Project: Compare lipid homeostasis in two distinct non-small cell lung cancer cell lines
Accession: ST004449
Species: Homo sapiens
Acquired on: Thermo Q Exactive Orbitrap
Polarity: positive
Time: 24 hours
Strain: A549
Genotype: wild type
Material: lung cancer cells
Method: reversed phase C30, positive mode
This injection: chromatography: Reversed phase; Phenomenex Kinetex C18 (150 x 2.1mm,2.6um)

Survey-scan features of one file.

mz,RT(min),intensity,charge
670.6228,17.24,5.6e5,-
838.6063,17.24,3.8e5,-
402.3559,17.24,2.2e5,-
858.6016,17.26,5.6e5,1
860.6874,17.26,4.1e5,-
391.2840,17.26,3.7e5,-
728.5196,17.28,5.8e5,-
798.7272,17.28,3.0e5,-
764.5596,17.29,6.0e5,-
298.2735,17.29,3.7e5,-
814.7757,17.29,3.1e5,-
738.6461,17.30,7.9e5,-
699.6390,17.32,3.3e5,-
610.5950,17.32,3.0e5,-
775.5595,17.33,1.2e6,1
779.5740,17.35,8.6e5,-
609.5925,17.36,7.8e5,-
761.6489,17.36,6.9e5,-
755.5381,17.36,6.6e5,-
774.5552,17.36,6.5e5,-
1479.1507,17.36,5.9e5,1
1475.1365,17.36,5.8e5,1
773.5508,17.36,5.7e5,-
772.5471,17.36,3.7e5,-
896.6513,17.36,3.2e5,-
773.5201,17.36,2.2e5,-
771.5448,17.37,3.5e5,-
931.6005,17.37,2.7e5,-
704.6575,17.39,9.5e5,-
756.6973,17.39,7.4e5,1
225.1958,17.39,2.4e5,-
758.6398,17.40,1.1e6,-
654.5446,17.40,4.9e5,1
1482.1607,17.40,3.9e5,1
498.4707,17.40,2.3e5,-
1514.1160,17.42,6.4e5,1
1522.1466,17.42,6.1e5,1
1470.1176,17.42,4.8e5,1
1552.1702,17.42,3.5e5,1
1534.1839,17.42,3.1e5,1
1520.1379,17.43,6.8e5,-
807.5636,17.43,4.9e5,-
639.6313,17.43,3.9e5,-
805.5546,17.43,3.1e5,-
1540.1284,17.44,4.1e5,1
1558.1901,17.44,3.8e5,-
799.7370,17.44,3.3e5,-
1577.1716,17.44,2.6e5,-
711.6385,17.46,6.5e5,1
1517.1276,17.46,6.4e5,1
1569.1523,17.46,3.7e5,-
1567.1463,17.46,3.3e5,-
691.6710,17.46,2.5e5,-
817.6158,17.47,1.3e6,-
1546.1517,17.47,5.9e5,1
804.5523,17.47,5.9e5,-
731.5438,17.47,5.6e5,-
830.5652,17.47,4.5e5,-
762.7001,17.47,3.4e5,-
684.5401,17.47,3.2e5,-
719.6221,17.47,3.1e5,-
751.5365,17.49,8.4e5,-
1543.1400,17.49,6.6e5,1
1550.1636,17.49,4.0e5,1
1574.1683,17.49,2.5e5,-
705.6303,17.49,2.5e5,-
816.6122,17.50,9.8e5,-
727.7124,17.50,4.8e5,-
610.1843,17.50,3.8e5,1
279.0929,17.50,3.1e5,-
669.6668,17.50,3.0e5,-
734.6669,17.50,2.6e5,-
1370.2383,17.50,2.0e5,-
754.5357,17.51,1.1e6,-
775.7096,17.51,9.4e5,-
522.5968,17.51,7.1e5,-
694.5204,17.51,4.1e5,-
770.5106,17.51,3.0e5,-
745.6628,17.53,5.7e5,-
1469.1163,17.53,4.8e5,-
523.6007,17.53,4.0e5,-
692.5144,17.53,3.6e5,-
672.6122,17.53,3.3e5,-
697.5295,17.53,3.1e5,-
703.5488,17.53,2.8e5,-
1485.1679,17.53,2.6e5,-
927.5876,17.53,2.2e5,-
1572.1660,17.53,2.1e5,-
1044.9263,17.54,6.6e5,1
1473.1305,17.54,5.0e5,1
626.5914,17.54,3.3e5,-
1487.1791,17.54,2.9e5,1
704.5519,17.54,2.2e5,-
967.8779,17.54,2.0e5,-
606.5451,17.55,1.1e6,1
1493.1239,17.55,1.0e6,1
693.5170,17.55,7.3e5,-
1477.1448,17.55,6.7e5,1
1464.0986,17.55,6.5e5,1
1074.3073,17.55,6.0e5,1
1490.1133,17.57,8.7e5,1
1481.1559,17.57,5.8e5,-
781.6463,17.57,5.1e5,-
1489.1808,17.57,5.1e5,-
1073.3088,17.57,5.1e5,-
980.9051,17.57,4.3e5,-
1072.3073,17.57,4.1e5,-
926.5819,17.57,4.0e5,-
711.5157,17.57,3.9e5,-
713.5215,17.57,3.0e5,-
283.2629,17.57,2.3e5,-
666.5998,17.58,1.3e6,-
752.5648,17.58,1.3e6,-
750.5585,17.58,1.3e6,-
748.5497,17.58,9.2e5,-
747.5463,17.58,8.1e5,-
720.5319,17.58,7.5e5,1
746.5428,17.58,7.0e5,-
1516.1260,17.58,4.5e5,-
979.9007,17.58,3.5e5,-
368.3883,17.58,3.1e5,-
1534.1892,17.58,2.8e5,-
715.6901,17.58,2.5e5,-
757.5805,17.60,4.7e5,-
731.5949,17.60,3.7e5,-
777.6331,17.61,1.3e6,-
734.6668,17.61,3.6e5,-
889.5709,17.62,1.0e6,-
727.6638,17.62,8.8e5,-
1519.1416,17.62,8.4e5,-
944.6231,17.62,4.4e5,-
952.5982,17.62,4.2e5,-
918.6033,17.62,4.1e5,-
509.5040,17.62,3.3e5,-
369.3470,17.62,3.0e5,-
1043.9529,17.62,2.4e5,-
932.6218,17.64,1.2e6,1
783.6520,17.64,4.2e5,-
899.6052,17.64,4.1e5,-
894.5884,17.64,3.8e5,-
646.5977,17.64,3.1e5,-
943.6575,17.64,2.7e5,-
935.6314,17.65,1.3e6,1
1545.1492,17.65,6.4e5,-
915.6287,17.65,5.5e5,1
913.6215,17.65,4.5e5,1
436.3418,17.65,3.8e5,-
912.5567,17.65,3.6e5,-
1549.1674,17.65,2.9e5,-
930.6025,17.65,2.6e5,-
635.5611,17.67,1.2e6,-
779.6393,17.67,5.9e5,-
811.7027,17.67,4.6e5,-
898.6018,17.67,4.3e5,-
900.6075,17.67,3.8e5,1
584.5427,17.67,2.1e5,-
580.5289,17.68,1.3e6,1
636.5647,17.68,1.1e6,-
588.5557,17.68,7.4e5,1
590.5625,17.68,7.3e5,1
780.5881,17.68,7.2e5,1
775.5688,17.68,6.8e5,1
644.5913,17.68,6.4e5,1
774.5654,17.68,5.3e5,-
577.5184,17.68,5.3e5,-
592.5696,17.68,5.1e5,1
896.5936,17.68,5.1e5,-
586.5490,17.68,4.8e5,-
897.5970,17.68,4.7e5,-
582.5354,17.68,4.6e5,-
401.3521,17.68,4.6e5,-
587.5521,17.68,4.5e5,-
947.6328,17.68,4.2e5,-
919.6428,17.68,4.0e5,-
921.6164,17.68,3.8e5,-
594.5764,17.68,3.5e5,-
653.5500,17.68,2.8e5,-
362.2251,17.68,2.8e5,-
463.3894,17.68,2.7e5,-
785.6600,17.68,2.6e5,-
912.6166,17.68,2.1e5,-
744.6628,17.69,9.1e5,-
777.5751,17.69,8.7e5,1
836.5438,17.69,7.2e5,1
698.6486,17.69,6.0e5,-
656.5611,17.69,5.7e5,-
778.6360,17.69,5.6e5,-
449.2936,17.69,4.5e5,-
839.5534,17.69,4.2e5,-
658.5673,17.69,2.7e5,-
625.5189,17.69,2.3e5,-
649.6594,17.69,2.2e5,-
799.7378,17.69,2.1e5,-
464.3734,17.71,1.2e6,-
896.6520,17.71,4.5e5,-
466.2584,17.71,3.9e5,-
660.6024,17.71,2.6e5,-
816.5860,17.72,1.4e6,1
574.3166,17.72,5.9e5,-
773.5826,17.72,4.8e5,-
